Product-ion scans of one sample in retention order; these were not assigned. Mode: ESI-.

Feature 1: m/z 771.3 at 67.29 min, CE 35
480.6 / 5
521.4 / 11
522.4 / 31
602.0 / 3
666.0 / 5
669.7 / 2
710.7 / 4
726.0 / 100
753.8 / 6

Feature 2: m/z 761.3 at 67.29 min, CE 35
461.3 / 6
479.4 / 9
521.4 / 100
743.2 / 6

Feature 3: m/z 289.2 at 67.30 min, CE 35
271.3 / 100

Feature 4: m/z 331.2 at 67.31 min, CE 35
183.1 / 3
185.1 / 2
234.9 / 3
269.3 / 3
293.3 / 3
295.3 / 23
297.3 / 3
311.3 / 2
313.3 / 100

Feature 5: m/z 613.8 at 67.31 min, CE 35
205.1 / 27
271.7 / 17
287.3 / 20
341.4 / 6
390.9 / 24
442.2 / 7
453.0 / 11
470.3 / 40
483.6 / 7
518.0 / 15
522.2 / 17
537.8 / 21
542.4 / 6
551.6 / 26
555.8 / 48
556.6 / 9
561.5 / 5
567.1 / 67
569.5 / 6
571.0 / 16
582.2 / 24
594.4 / 7
595.5 / 100
596.5 / 11
599.0 / 28

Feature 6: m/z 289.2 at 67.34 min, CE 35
271.2 / 100
273.4 / 3

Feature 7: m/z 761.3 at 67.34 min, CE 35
479.4 / 4
521.5 / 100
637.1 / 2
671.2 / 3
681.5 / 4

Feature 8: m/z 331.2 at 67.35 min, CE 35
185.1 / 2
235.0 / 2
269.4 / 3
277.4 / 3
285.1 / 3
295.3 / 15
297.3 / 2
310.9 / 3
313.3 / 100

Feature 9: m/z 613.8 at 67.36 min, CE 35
223.0 / 7
253.0 / 10
308.2 / 11
348.0 / 13
395.2 / 33
407.6 / 7
454.7 / 10
458.3 / 11
462.0 / 5
517.3 / 29
523.0 / 18
524.2 / 28
551.1 / 30
558.9 / 8
564.8 / 9
567.0 / 59
568.0 / 41
569.4 / 56
570.5 / 10
578.6 / 24
580.6 / 17
584.0 / 6
586.6 / 49
594.7 / 31
595.5 / 100
596.3 / 16
597.1 / 31
604.8 / 41

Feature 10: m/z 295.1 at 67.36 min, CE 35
100.8 / 11
113.0 / 12
118.9 / 10
127.0 / 36
138.9 / 12
143.1 / 30
161.0 / 33
171.1 / 8
175.1 / 9
193.1 / 8
194.8 / 8
209.2 / 14
215.1 / 12
220.4 / 9
235.1 / 9
237.1 / 13
239.4 / 8
248.9 / 25
251.2 / 38
251.8 / 10
253.3 / 24
258.0 / 8
259.0 / 12
266.3 / 10
267.1 / 13
275.3 / 12
277.3 / 100
279.4 / 9

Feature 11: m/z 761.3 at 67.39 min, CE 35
461.3 / 4
479.5 / 8
521.4 / 100
569.6 / 3
662.3 / 4
697.2 / 2

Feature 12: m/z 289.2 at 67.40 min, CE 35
271.2 / 100

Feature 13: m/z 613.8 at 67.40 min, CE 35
253.0 / 18
269.4 / 45
283.8 / 6
299.1 / 47
310.8 / 11
439.6 / 26
455.5 / 10
493.2 / 34
517.6 / 84
536.1 / 14
539.5 / 8
541.5 / 31
542.3 / 10
545.8 / 13
553.5 / 10
566.6 / 61
567.3 / 74
568.1 / 97
569.2 / 33
572.1 / 14
575.3 / 59
577.3 / 40
578.2 / 22
582.8 / 23
595.4 / 100
599.7 / 15
603.7 / 12
604.5 / 76

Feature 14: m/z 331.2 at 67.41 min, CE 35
185.0 / 3
235.1 / 2
269.3 / 2
277.5 / 2
285.1 / 5
295.2 / 29
297.4 / 4
311.3 / 5
313.3 / 100

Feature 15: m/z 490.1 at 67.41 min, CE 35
224.1 / 2
326.8 / 2
428.3 / 2
443.3 / 3
444.1 / 2
452.2 / 2
454.2 / 100
455.2 / 10
471.8 / 6
473.2 / 5

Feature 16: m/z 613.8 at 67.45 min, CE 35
296.7 / 14
301.0 / 11
331.2 / 11
370.9 / 16
413.1 / 13
433.4 / 10
451.2 / 16
453.5 / 16
462.1 / 10
484.9 / 50
509.0 / 10
524.2 / 11
527.2 / 9
527.9 / 8
529.2 / 15
538.8 / 53
545.7 / 47
550.9 / 22
556.5 / 46
567.3 / 52
568.1 / 23
569.3 / 26
574.9 / 45
576.9 / 14
577.8 / 34
581.7 / 39
595.3 / 100
604.2 / 82

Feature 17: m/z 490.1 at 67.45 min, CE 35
418.0 / 2
443.3 / 4
444.2 / 2
446.6 / 5
448.5 / 3
452.2 / 6
454.2 / 100
455.3 / 3
466.4 / 2
471.5 / 5
473.5 / 2

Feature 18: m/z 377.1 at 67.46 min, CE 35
145.1 / 4
161.1 / 2
166.0 / 4
179.0 / 4
198.0 / 2
215.2 / 4
227.3 / 2
235.4 / 4
263.2 / 3
275.0 / 5
287.0 / 3
297.2 / 6
305.0 / 2
310.9 / 3
314.3 / 4
316.7 / 8
331.2 / 3
333.0 / 3
341.1 / 100
345.7 / 3
357.1 / 6
358.2 / 18
359.3 / 38

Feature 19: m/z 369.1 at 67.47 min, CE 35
241.5 / 5
256.6 / 3
259.0 / 6
263.3 / 2
305.4 / 2
307.3 / 3
310.9 / 3
323.2 / 100
325.4 / 11
333.2 / 6
341.3 / 2
350.5 / 17
351.3 / 36

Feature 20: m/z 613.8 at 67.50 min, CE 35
222.0 / 30
272.3 / 25
283.0 / 18
337.1 / 13
377.3 / 23
401.6 / 18
412.3 / 25
437.2 / 100
462.3 / 36
474.5 / 25
482.4 / 20
513.3 / 18
514.4 / 13
517.2 / 19
523.2 / 69
525.0 / 29
532.5 / 16
539.2 / 13
540.3 / 20
558.7 / 16
566.6 / 32
569.5 / 13
578.1 / 31
586.5 / 13
595.2 / 75
596.2 / 86
604.3 / 40
611.9 / 20

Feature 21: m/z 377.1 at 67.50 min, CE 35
161.0 / 4
215.0 / 9
221.1 / 3
283.9 / 4
285.6 / 5
293.6 / 2
303.3 / 5
307.4 / 3
315.3 / 3
317.3 / 2
331.3 / 4
333.8 / 5
341.2 / 100
343.4 / 2
344.2 / 2
357.1 / 6
358.4 / 11
359.3 / 27
360.4 / 3

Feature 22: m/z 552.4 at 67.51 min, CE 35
220.7 / 9
222.0 / 48
281.9 / 14
289.9 / 11
359.1 / 17
417.9 / 7
432.8 / 9
444.2 / 23
445.6 / 10
455.8 / 35
456.5 / 33
477.3 / 16
482.0 / 6
483.8 / 15
490.6 / 11
498.1 / 15
506.3 / 50
507.3 / 25
513.8 / 6
514.5 / 8
516.0 / 100
516.7 / 7
523.2 / 5
524.1 / 10
530.0 / 38
534.1 / 22
534.9 / 27
538.4 / 19

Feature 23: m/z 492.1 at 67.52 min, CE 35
344.9 / 3
348.8 / 3
401.9 / 2
406.9 / 3
411.1 / 5
421.1 / 2
424.2 / 2
443.3 / 3
444.8 / 3
445.5 / 7
446.3 / 13
453.3 / 2
454.2 / 40
455.2 / 11
456.3 / 100
474.0 / 9
475.0 / 5
476.9 / 5

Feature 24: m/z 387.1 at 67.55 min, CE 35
325.5 / 3
341.1 / 100
343.2 / 2
344.9 / 3
350.4 / 3
368.5 / 8
369.3 / 13
371.5 / 5

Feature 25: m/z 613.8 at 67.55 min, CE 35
287.3 / 11
372.1 / 22
415.3 / 12
429.2 / 22
439.6 / 17
460.0 / 20
466.9 / 20
473.3 / 7
479.5 / 28
493.2 / 14
497.5 / 8
517.3 / 33
527.8 / 6
533.4 / 19
559.3 / 7
567.1 / 100
568.1 / 87
570.2 / 4
574.9 / 28
576.3 / 23
577.1 / 88
595.4 / 25
604.5 / 24

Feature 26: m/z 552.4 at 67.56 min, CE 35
172.0 / 21
220.7 / 7
221.9 / 33
299.2 / 16
332.3 / 15
333.5 / 18
416.1 / 10
439.2 / 10
442.5 / 21
456.3 / 32
457.3 / 10
458.3 / 8
459.1 / 7
460.0 / 39
462.3 / 35
478.3 / 14
495.2 / 12
505.9 / 19
507.4 / 7
512.7 / 11
514.1 / 57
515.9 / 100
516.6 / 7
517.3 / 17
534.1 / 53
535.6 / 24
537.1 / 12
552.6 / 13

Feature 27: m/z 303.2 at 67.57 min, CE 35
257.2 / 3
259.0 / 6
267.3 / 2
268.0 / 4
273.0 / 2
274.8 / 2
285.3 / 100
287.3 / 2

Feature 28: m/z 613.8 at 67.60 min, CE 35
329.3 / 37
344.3 / 16
345.3 / 100
363.3 / 21
457.2 / 13
513.3 / 10
521.5 / 10
523.9 / 67
528.8 / 19
534.3 / 15
535.9 / 16
539.5 / 21
544.7 / 31
550.5 / 26
551.8 / 59
553.4 / 40
555.3 / 28
556.2 / 25
559.6 / 24
567.2 / 77
568.0 / 32
569.0 / 57
576.8 / 32
578.3 / 14
583.1 / 20
595.3 / 36
596.1 / 73
604.3 / 19

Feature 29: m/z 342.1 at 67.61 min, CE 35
102.0 / 4
113.0 / 5
114.0 / 4
118.9 / 3
143.0 / 12
144.1 / 6
161.0 / 11
179.0 / 40
180.1 / 46
186.2 / 4
199.9 / 5
212.1 / 5
257.1 / 6
279.3 / 15
287.4 / 6
295.1 / 8
296.1 / 6
297.2 / 27
298.0 / 7
299.2 / 4
304.0 / 4
306.0 / 5
307.0 / 5
323.1 / 100
324.3 / 76
325.4 / 36
326.3 / 11
328.2 / 4

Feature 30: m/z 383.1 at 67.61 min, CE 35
169.1 / 3
221.0 / 3
245.0 / 2
293.2 / 4
311.2 / 2
320.4 / 4
321.4 / 3
323.1 / 36
335.1 / 2
337.1 / 13
339.2 / 9
341.2 / 100
347.2 / 11
352.2 / 2
360.9 / 2
364.5 / 2
365.3 / 11

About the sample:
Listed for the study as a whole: food metagenome, blank sample
Acquired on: LTQ-FT (Thermo Fisher Scientific)
Sample: food: Lactic acid bacteria beverages; organism: food metagenome
Data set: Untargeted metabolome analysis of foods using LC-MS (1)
